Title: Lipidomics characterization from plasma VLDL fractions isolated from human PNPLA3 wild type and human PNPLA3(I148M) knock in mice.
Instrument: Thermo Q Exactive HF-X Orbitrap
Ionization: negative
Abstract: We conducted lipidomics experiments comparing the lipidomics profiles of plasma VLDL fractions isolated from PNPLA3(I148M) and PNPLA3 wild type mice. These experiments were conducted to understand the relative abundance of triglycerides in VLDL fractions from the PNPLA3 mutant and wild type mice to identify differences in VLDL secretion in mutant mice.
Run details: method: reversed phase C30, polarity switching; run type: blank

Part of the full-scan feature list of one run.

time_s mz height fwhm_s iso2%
440 620.8644 3.6e5 103 -
440 606.8490 3.2e5 91 -
440 604.8514 2.6e5 79 -
442 745.6117 1.7e6 43 -
443 813.5993 3.3e5 42 -
443 468.9420 2.4e5 44 -
444 656.8231 2.2e5 84 -
446 248.9051 5.2e5 5 -
447 726.6460 2.3e5 40 -
449 588.9001 2.5e5 78 -
450 725.6428 4.9e5 43 -
453 622.8616 3.1e5 100 -
453 618.8677 3.0e5 88 -
455 248.9930 4.6e5 92 -
455 248.8965 4.2e5 4 -
458 249.0420 6.5e5 17 -
458 249.0018 2.9e5 50 -
462 248.9494 2.2e5 10 -
464 248.9017 8.1e5 19 -
465 652.8291 1.7e5 88 -
466 248.9052 5.6e5 7 -
466 346.8722 2.3e6 4 -
466 348.8699 1.7e6 4 -
466 231.9316 1.1e6 4 -
466 560.8763 5.8e5 4 -
466 358.8993 4.9e5 4 -
466 233.9309 2.5e5 4 -
466 350.8678 2.4e5 7 -
466 562.8749 2.3e5 4 -
467 248.9536 4.3e5 12 -
474 248.9495 1.6e5 7 -
484 248.9853 9.8e5 44 -
484 248.9015 8.4e5 7 -
493 249.0462 8.6e5 5 -
498 249.0416 5.2e5 6 -
504 248.9049 5.6e5 6 -
505 249.0062 3.9e5 73 -
507 248.8991 7.5e5 8 -
514 560.8761 4.4e5 4 -
517 248.8976 6.4e5 6 -
